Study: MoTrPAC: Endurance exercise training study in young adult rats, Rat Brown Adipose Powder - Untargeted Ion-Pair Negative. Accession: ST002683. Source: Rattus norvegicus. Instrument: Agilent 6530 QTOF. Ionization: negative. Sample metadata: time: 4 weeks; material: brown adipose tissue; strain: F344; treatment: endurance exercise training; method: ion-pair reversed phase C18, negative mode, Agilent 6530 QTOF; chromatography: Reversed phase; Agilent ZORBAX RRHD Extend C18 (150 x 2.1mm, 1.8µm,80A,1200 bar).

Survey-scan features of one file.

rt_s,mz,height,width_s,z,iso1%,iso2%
512,60.038,2.9e3,4,-,-,-
512,316.074,2.8e3,7,-,-,-
512,1054.199,2.6e3,6,-,-,-
512,61.776,2.5e3,5,-,-,-
512,63.294,2.4e3,5,-,-,-
512,61.116,2.4e3,4,-,-,-
512,950.179,2.2e3,6,-,-,-
512,61.168,2.2e3,4,-,-,-
512,900.126,2.2e3,6,-,-,-
512,61.221,2.2e3,5,-,-,-
512,62.335,2.1e3,5,-,-,-
512,62.281,2.0e3,4,-,-,-
512,102.238,2.0e3,4,-,-,-
512,91.700,1.9e3,4,-,-,-
512,80.684,1.9e3,4,-,-,-
512,63.374,1.9e3,6,-,-,-
512,91.794,1.9e3,4,-,-,-
513,300.107,9.1e3,7,-,-,-
513,794.061,7.3e3,12,1,35,-
513,459.196,7.3e3,5,-,-,-
513,368.038,5.6e3,10,1,18,-
513,507.020,3.9e3,11,-,-,-
513,813.075,3.9e3,11,-,-,-
513,666.110,3.7e3,6,-,-,-
513,96.970,3.4e3,8,-,-,-
513,672.126,3.3e3,6,-,-,-
513,1140.108,3.1e3,8,1,59,-
513,663.135,3.1e3,6,-,-,-
513,88.041,2.9e3,4,-,-,-
513,956.193,2.5e3,6,1,53,-
513,146.083,2.2e3,7,-,-,-
513,379.069,2.0e3,7,-,-,-
513,749.040,1.9e3,9,-,-,-
513,61.538,1.9e3,4,-,-,-
513,1017.156,1.9e3,8,-,-,-
514,793.046,7.2e3,8,-,-,-
514,450.041,4.3e3,11,-,-,-
514,443.987,4.2e3,8,-,-,-
514,731.080,3.9e3,10,-,-,-
514,1086.151,3.5e3,10,-,-,-
514,815.028,3.0e3,10,-,-,-
514,1162.088,2.5e3,8,-,-,-
514,1160.141,2.3e3,10,1,48,-
514,530.962,2.1e3,13,-,-,-
514,1097.103,2.0e3,8,-,-,-
514,382.109,1.9e3,6,-,-,-
515,325.109,6.9e3,5,-,-,-
515,513.037,5.7e3,13,-,-,-
515,899.625,2.8e3,8,-,-,-
515,722.196,2.7e3,6,-,-,-
515,274.024,2.2e3,7,-,-,-
515,376.096,2.0e3,7,-,-,-
516,438.128,6.1e3,5,-,-,-
516,1163.107,4.6e3,11,1,49,-
516,1169.123,4.3e3,12,1,57,20
516,509.995,4.2e3,16,1,23,-
516,816.046,3.7e3,12,1,35,-
516,879.040,3.6e3,13,-,-,-
516,529.004,2.6e3,12,-,-,-
516,1185.089,2.0e3,11,-,-,-
516,532.044,1.9e3,15,-,-,-
517,885.058,4.3e3,9,1,40,-
517,1011.312,2.8e3,11,1,47,24
517,964.016,2.5e3,7,-,-,-
518,516.012,9.1e3,16,-,-,-
518,411.039,4.0e3,4,-,-,-
518,678.157,2.9e3,6,1,28,-
518,546.066,2.2e3,4,-,-,-
519,394.091,7.4e3,6,1,14,-
519,600.989,3.3e3,18,-,-,-
519,116.929,2.9e3,8,-,-,-
519,970.035,2.7e3,8,1,26,-
519,535.020,1.8e3,14,-,-,-
520,855.226,6.3e3,7,1,40,12
520,161.914,3.7e3,24,-,-,-
520,141.017,2.2e3,25,-,-,-
521,217.004,3.6e3,28,-,-,-
521,679.950,2.0e3,13,-,-,-
522,130.945,4.3e3,15,-,-,-
523,299.006,2.9e3,26,-,-,-
524,381.009,2.3e3,25,-,-,-
524,685.966,2.1e3,22,1,38,-
524,301.981,1.8e3,4,-,-,-
527,383.983,2.4e3,10,-,-,-
532,219.978,2.7e3,26,-,-,-
533,444.120,2.2e3,5,-,-,-
535,1051.946,6.8e3,4,1,31,-
535,143.992,2.7e3,23,-,-,-
535,1037.930,2.1e3,5,-,-,-
538,225.927,3.2e3,22,-,-,-
538,675.110,2.0e3,5,-,-,-
538,486.877,1.9e3,14,-,-,-
539,328.045,9.4e3,5,1,17,-
539,413.023,2.8e3,5,-,-,-
540,582.191,3.3e3,5,1,36,-
541,940.198,6.4e3,5,1,33,-
541,980.189,6.3e3,12,1,49,31
541,734.069,3.5e3,12,-,-,-
541,1002.171,2.1e3,12,-,-,-
541,996.174,2.1e3,11,-,-,-
542,740.086,3.2e3,12,1,37,-
542,677.091,2.4e3,11,-,-,-
542,844.359,2.2e3,10,1,56,-
542,939.201,2.1e3,9,2,61,-
543,667.065,6.2e3,8,1,33,61
543,731.101,2.2e3,10,1,40,-
543,733.053,2.1e3,9,-,-,-
543,730.060,2.1e3,8,-,-,-
543,753.082,1.8e3,10,-,-,-
544,57.978,2.2e3,5,-,-,-
544,1090.753,2.0e3,7,2,79,-
544,917.220,1.9e3,6,2,68,-
546,636.129,4.0e3,9,-,-,-
546,773.199,3.2e3,7,1,39,32
546,1194.787,2.1e3,3,2,85,-
546,482.100,1.9e3,6,-,-,-
546,762.069,1.9e3,11,-,-,-
547,1166.275,6.1e3,5,1,56,35
547,395.088,5.4e3,7,1,23,-
547,650.098,4.4e3,10,1,62,-
547,1188.256,4.1e3,5,1,53,38
547,671.076,3.1e3,9,-,-,-
547,1007.239,2.8e3,5,1,47,37
547,657.108,2.5e3,10,-,-,-
547,1029.221,2.1e3,5,1,50,-
548,576.105,5.8e3,7,1,34,17
548,756.053,2.2e3,11,1,32,-
549,485.102,7.6e3,5,1,22,17
550,257.028,6.0e3,5,1,9,-
550,625.160,2.3e3,6,-,-,-
550,201.997,2.1e3,6,-,-,-
551,117.020,6.5e3,5,-,-,-
551,223.979,2.6e3,5,-,-,-
552,338.066,3.4e3,4,-,-,-
552,217.961,1.8e3,5,-,-,-
553,304.061,9.3e3,5,1,11,-
553,341.085,7.9e3,5,-,-,-
553,866.140,2.7e3,7,-,-,-
553,354.062,2.6e3,6,-,-,-
554,844.161,6.2e3,7,1,43,-
554,564.064,4.8e3,6,-,-,-
554,1055.196,3.8e3,6,1,34,-
554,1033.215,3.4e3,5,1,44,-
555,632.099,9.6e3,4,-,-,-
555,654.082,6.6e3,5,-,-,-
555,536.069,6.5e3,7,1,28,-
555,78.960,5.7e3,6,-,-,-
555,557.092,5.6e3,6,-,-,-
555,843.135,5.3e3,4,-,-,-
555,443.046,4.9e3,6,-,-,-
555,210.029,4.6e3,6,-,-,-
555,865.117,4.5e3,4,-,-,-
555,676.065,3.0e3,6,-,-,-
555,1077.176,2.7e3,6,1,36,-
555,528.024,2.7e3,6,-,-,-
555,887.099,2.6e3,4,-,-,-
555,501.030,2.2e3,4,-,-,-
555,718.148,2.2e3,7,-,-,-
555,289.995,2.0e3,4,-,-,-
555,163.937,1.9e3,6,-,-,-
555,181.948,1.9e3,6,-,-,-
555,1076.150,1.9e3,6,-,-,-
556,768.126,2.8e3,5,-,-,-
556,610.081,2.0e3,4,-,-,-
557,421.027,3.1e3,5,-,-,-
558,846.159,9.4e3,4,1,29,-
558,824.177,5.5e3,6,-,-,-
558,931.136,2.5e3,4,-,-,-
558,404.150,2.4e3,5,-,-,-
559,635.123,7.7e3,5,1,29,-
559,783.095,4.3e3,5,-,-,-
559,720.101,3.5e3,5,-,-,-
559,714.087,3.2e3,4,1,49,-
559,322.045,2.4e3,5,-,-,-
559,960.203,2.1e3,4,-,-,-
560,837.089,3.1e3,4,-,-,-
560,805.077,2.9e3,5,-,-,-
560,815.106,2.4e3,4,1,28,-
561,689.047,8.0e3,5,1,23,-
561,626.052,7.7e3,5,1,21,-
561,672.008,7.3e3,5,1,23,-
561,1192.105,6.4e3,4,1,36,-
561,1179.195,4.3e3,5,1,41,22
561,756.986,2.4e3,7,-,-,-
562,1170.125,8.5e3,5,1,44,-
562,1153.085,8.1e3,5,1,39,13
562,622.070,5.5e3,6,1,20,-
562,1175.070,3.8e3,4,1,35,-
562,665.992,2.8e3,7,-,-,-
562,643.116,2.4e3,6,1,34,-
562,1177.196,2.0e3,4,1,42,-
563,839.093,2.4e3,8,-,-,-
564,704.042,4.3e3,6,1,20,-
564,839.290,2.5e3,7,-,-,-
565,707.017,7.8e3,9,1,29,-
565,706.000,5.0e3,6,-,-,-
565,644.030,3.6e3,8,-,-,-
565,726.032,3.4e3,10,1,31,-
565,953.138,3.2e3,9,1,53,17
565,1010.075,2.9e3,5,1,30,-
565,975.119,2.4e3,10,1,43,-
565,133.014,2.1e3,7,-,-,-
565,942.589,1.9e3,7,-,-,-
565,727.983,1.9e3,7,-,-,-
566,710.059,3.6e3,7,1,29,-
566,650.031,3.2e3,8,-,-,-
567,798.012,6.4e3,10,1,23,-
567,1142.118,5.5e3,6,1,37,-
567,1164.101,3.0e3,5,-,-,-
567,791.995,2.7e3,8,1,34,-
567,967.967,2.0e3,6,1,16,-
568,882.989,4.5e3,7,1,24,16
568,614.131,3.1e3,4,-,-,-
568,259.019,2.8e3,6,-,-,-
568,924.264,2.3e3,8,-,-,-
568,620.015,2.2e3,6,-,-,-
568,524.113,2.1e3,6,1,24,-
568,993.111,2.0e3,5,-,-,-
569,386.034,7.0e3,5,1,20,16
569,174.041,2.6e3,5,-,-,-
570,663.087,3.1e3,6,1,24,-
571,698.123,4.6e3,6,1,28,-
571,217.004,2.3e3,12,-,-,-
573,695.034,4.4e3,6,1,20,-
573,610.057,3.4e3,7,1,23,-
573,780.013,1.9e3,5,-,-,-
574,467.091,3.5e3,6,-,-,-
575,640.067,5.8e3,6,-,-,-
575,703.064,5.0e3,6,-,-,-
575,725.047,3.7e3,5,-,-,-
575,161.914,2.4e3,10,-,-,-
575,401.899,2.0e3,8,-,-,-
575,468.095,1.9e3,6,-,-,-
577,404.150,3.7e3,6,1,17,-
577,225.927,2.2e3,11,-,-,-
577,402.011,2.2e3,6,-,-,-
578,1177.153,5.2e3,4,1,41,22
578,834.979,4.3e3,8,1,22,-
578,919.958,2.2e3,8,-,-,-
578,1147.147,2.1e3,8,-,-,-
579,750.002,7.4e3,8,1,22,10
579,659.008,7.4e3,6,1,26,10
579,1177.065,5.9e3,5,1,36,14
579,662.050,4.4e3,6,1,29,-
579,905.128,3.4e3,6,1,50,-
579,576.076,3.3e3,6,-,-,-
579,743.985,2.7e3,8,1,30,-
579,1170.218,2.2e3,8,1,65,-
579,678.023,2.1e3,7,1,23,-
580,1155.084,6.6e3,5,1,35,-
580,656.032,4.2e3,6,1,34,-
580,657.990,3.3e3,6,-,-,-
580,834.088,2.9e3,5,1,24,-
580,382.101,2.0e3,6,-,-,-
580,927.110,1.9e3,8,-,-,-
581,810.050,3.9e3,6,1,29,-
581,687.051,2.7e3,7,1,23,-
581,832.030,2.3e3,4,-,-,-
581,207.015,2.3e3,7,-,-,-
581,135.030,2.1e3,5,-,-,-
582,1023.071,9.6e3,5,1,33,-
582,1045.055,3.5e3,5,1,34,-
583,984.045,8.4e3,5,1,26,-
583,682.129,5.3e3,13,1,34,-
583,160.045,4.0e3,5,-,-,-
583,1006.030,3.2e3,5,-,-,-
583,245.024,2.4e3,4,-,-,-
583,464.000,2.1e3,5,-,-,-
583,885.043,1.9e3,5,-,-,-
584,526.996,3.9e3,6,1,19,-
584,678.097,3.5e3,6,1,29,-
584,868.005,1.8e3,5,-,-,-
585,487.973,5.9e3,5,-,-,-
585,59.015,5.6e3,8,-,-,-
585,424.979,3.5e3,6,-,-,-
585,806.998,3.0e3,4,-,-,-
585,509.957,2.8e3,5,-,-,-
585,504.079,2.2e3,5,-,-,-
586,369.278,3.2e3,7,1,27,-
586,137.039,2.3e3,5,-,-,-
587,1146.071,4.6e3,4,1,41,16
587,928.062,4.1e3,4,-,-,-
587,457.016,3.8e3,4,1,31,-
587,849.029,3.2e3,4,1,30,-
587,543.083,2.3e3,4,-,-,-
587,379.073,2.3e3,6,-,-,-
587,1185.094,2.3e3,6,-,-,-
587,363.161,2.1e3,6,-,-,-
588,280.159,2.4e3,38,-,-,-
588,1100.168,2.1e3,5,1,48,-
589,216.910,2.1e3,4,-,-,-
590,670.050,4.1e3,4,-,-,-
590,692.031,2.0e3,5,-,-,-
590,709.113,2.0e3,6,-,-,-
590,336.860,1.9e3,4,-,-,-
591,904.017,6.6e3,5,1,31,-
591,696.145,6.4e3,13,1,28,9
591,1001.984,4.5e3,4,-,-,-
592,806.050,6.4e3,5,-,-,-
592,760.070,3.6e3,5,-,-,-
592,1068.119,2.3e3,7,-,-,-
592,1011.181,2.3e3,4,-,-,-
592,925.999,2.3e3,4,-,-,-
592,424.125,2.3e3,5,-,-,-
592,800.036,2.1e3,4,-,-,-
593,662.102,6.0e3,6,1,26,-
593,540.054,4.0e3,6,1,24,-
593,725.097,3.9e3,5,-,-,-
593,768.102,2.0e3,6,-,-,-
593,1107.143,1.9e3,8,1,51,-
594,771.079,6.9e3,5,1,26,-
594,1026.095,6.3e3,4,1,37,-
594,1189.116,2.7e3,5,1,51,-
594,749.096,2.4e3,5,-,-,-
595,338.990,9.3e3,7,-,-,-
595,523.990,8.7e3,7,1,22,-
595,1135.110,7.3e3,5,-,-,-
595,545.974,3.0e3,9,-,-,-
595,1089.132,2.7e3,5,-,-,-
595,1157.093,2.7e3,5,1,23,-
595,1129.096,2.6e3,5,1,57,-
595,973.002,2.1e3,6,1,52,-
595,1169.097,2.1e3,8,1,51,-
596,594.062,8.7e3,7,1,35,-
596,441.041,6.5e3,6,-,-,-
596,788.000,5.3e3,6,1,48,-
596,1193.050,3.6e3,4,1,39,-
596,969.099,3.2e3,5,1,31,-
596,1145.168,2.9e3,5,1,53,-
596,905.965,2.9e3,5,-,-,-
596,912.071,2.5e3,5,-,-,-
596,809.985,1.8e3,6,-,-,-
597,1043.073,5.1e3,6,1,40,-
597,918.996,4.5e3,5,1,21,17
597,868.070,4.4e3,6,-,-,-
597,891.006,3.3e3,5,1,31,-
597,526.967,2.6e3,7,-,-,-
597,773.085,2.4e3,7,1,47,-
597,679.040,2.1e3,8,1,30,-
597,912.983,2.0e3,7,-,-,-
597,1167.148,1.9e3,5,-,-,-
598,530.008,3.1e3,7,-,-,-
598,980.932,2.2e3,6,1,44,-
598,525.949,2.0e3,6,-,-,-
598,802.020,1.9e3,6,-,-,-
599,780.035,5.5e3,5,1,32,-
599,353.005,5.0e3,5,-,-,-
599,617.960,3.5e3,12,1,23,-
599,376.119,2.6e3,6,-,-,-
599,339.078,2.3e3,6,-,-,-
599,551.901,2.3e3,6,-,-,-
599,553.902,2.3e3,6,-,-,-
599,702.937,2.0e3,5,-,-,-
601,640.032,3.7e3,5,1,25,-
601,609.130,2.1e3,14,-,-,-
601,297.980,1.9e3,6,-,-,-
602,191.020,6.8e3,7,-,-,-
602,805.146,3.6e3,6,1,68,25
604,1089.186,4.4e3,5,1,42,23
604,1111.168,2.5e3,6,1,38,-
604,604.105,2.1e3,8,-,-,-
605,706.122,3.7e3,6,1,27,-
605,389.079,2.7e3,5,-,-,-
605,940.224,1.9e3,8,-,-,-
607,938.196,5.7e3,6,1,45,-
607,803.839,3.0e3,10,-,-,-
607,515.089,2.4e3,6,-,-,-
607,457.604,2.0e3,5,-,-,-
607,960.177,1.9e3,4,1,49,-
608,443.124,2.0e3,5,-,-,-
611,399.100,8.3e3,6,-,-,-
612,455.098,8.5e3,5,1,20,9
612,964.229,5.0e3,7,1,52,20
612,338.990,4.6e3,5,-,-,-
612,627.409,4.1e3,6,1,42,-
613,217.004,2.1e3,11,-,-,-
613,644.145,1.9e3,5,1,47,-
613,360.971,1.8e3,7,-,-,-
614,467.182,3.4e3,6,-,-,-
617,225.927,4.0e3,31,-,-,-
618,124.984,4.4e3,28,-,-,-
618,422.088,4.0e3,6,1,23,-
621,443.252,2.2e3,7,-,-,-
622,764.556,1.9e3,28,-,-,-
622,352.246,1.8e3,9,-,-,-
623,326.194,3.1e3,33,-,-,-
624,345.134,5.4e3,6,-,-,-
626,303.083,6.6e3,6,-,-,-
626,285.073,3.1e3,4,-,-,-
626,325.066,3.1e3,6,-,-,-
627,521.983,3.9e3,34,1,21,20
627,971.199,2.4e3,5,1,29,-
630,493.108,2.8e3,6,1,37,-
631,565.837,2.0e3,11,-,-,-
631,826.788,1.8e3,24,-,-,-
632,656.831,3.3e3,9,-,-,-
632,462.067,3.1e3,5,-,-,-
632,484.048,2.6e3,7,-,-,-
632,130.944,2.3e3,7,-,-,-
633,316.921,4.5e3,10,-,-,-
